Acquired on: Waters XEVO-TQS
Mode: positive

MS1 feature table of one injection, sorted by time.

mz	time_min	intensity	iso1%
402.203	13.05	2.1e6	-
389.283	13.05	2.0e6	-
346.552	13.05	2.0e6	-
90.957	13.05	1.9e6	-
374.472	13.05	1.9e6	-
370.943	13.05	1.8e6	-
366.531	13.05	1.7e6	-
402.014	13.05	1.6e6	-
317.181	13.05	1.6e6	-
363.254	13.05	1.5e6	-
306.656	13.05	1.4e6	-
335.144	13.05	1.3e6	-
348.001	13.05	1.1e6	-
458.293	13.09	5.3e7	58
458.104	13.09	5.2e7	39
458.041	13.09	4.7e7	42
457.915	13.09	3.0e7	-
459.680	13.09	2.0e7	-
459.617	13.09	1.9e7	-
459.554	13.09	1.9e7	-
334.009	13.09	1.6e7	-
457.852	13.09	1.5e7	-
362.119	13.09	1.5e7	73
362.056	13.09	1.2e7	-
388.274	13.09	6.5e6	42
388.085	13.09	5.8e6	-
388.590	13.09	5.0e6	33
387.959	13.09	5.0e6	-
388.148	13.09	4.7e6	-
240.601	13.09	4.2e6	-
268.460	13.09	4.1e6	-
460.121	13.09	3.9e6	-
267.956	13.09	3.9e6	-
326.257	13.09	3.7e6	-
387.833	13.09	3.6e6	-
267.893	13.09	2.8e6	-
306.404	13.09	2.8e6	-
91.272	13.09	2.6e6	-
389.535	13.09	2.5e6	-
96.252	13.09	2.5e6	-
90.831	13.09	2.3e6	-
409.198	13.09	2.0e6	-
461.318	13.09	1.9e6	-
363.506	13.09	1.8e6	-
90.705	13.09	1.7e6	-
402.455	13.09	1.7e6	-
374.283	13.09	1.7e6	-
374.031	13.09	1.6e6	-
335.585	13.09	1.6e6	-
401.888	13.09	1.5e6	-
366.594	13.09	1.4e6	-
90.579	13.09	1.3e6	-
486.527	13.12	4.1e7	40
486.212	13.12	4.0e7	84
457.978	13.12	3.9e7	47
486.023	13.12	3.0e7	-
331.677	13.12	2.4e7	-
459.491	13.12	2.0e7	-
334.325	13.12	1.6e7	24
334.072	13.12	1.5e7	-
388.463	13.12	6.5e6	-
388.526	13.12	5.7e6	31
388.400	13.12	4.7e6	44
460.184	13.12	4.6e6	-
388.653	13.12	4.4e6	52
359.661	13.12	4.0e6	-
460.058	13.12	3.8e6	-
268.586	13.12	3.6e6	-
96.189	13.12	3.1e6	-
91.020	13.12	2.6e6	-
95.937	13.12	2.4e6	-
363.064	13.12	2.4e6	-
335.018	13.12	2.3e6	-
267.767	13.12	2.2e6	-
389.598	13.12	2.1e6	-
389.472	13.12	1.9e6	-
96.378	13.12	1.8e6	-
348.505	13.12	1.8e6	-
389.409	13.12	1.8e6	-
389.346	13.12	1.8e6	-
91.335	13.12	1.6e6	-
164.206	13.12	1.5e6	-
366.720	13.12	1.4e6	-
486.401	13.15	4.2e7	47
486.590	13.15	4.2e7	36
486.338	13.15	4.1e7	58
486.464	13.15	4.1e7	42
486.275	13.15	3.9e7	70
486.653	13.15	3.9e7	41
486.149	13.15	3.7e7	43
486.086	13.15	3.3e7	45
485.960	13.15	2.4e7	-
487.598	13.15	1.6e7	22
485.897	13.15	1.4e7	-
485.834	13.15	6.7e6	-
388.337	13.15	6.0e6	-
459.995	13.15	5.0e6	-
488.102	13.15	4.1e6	86
388.716	13.15	3.4e6	65
96.063	13.15	3.3e6	-
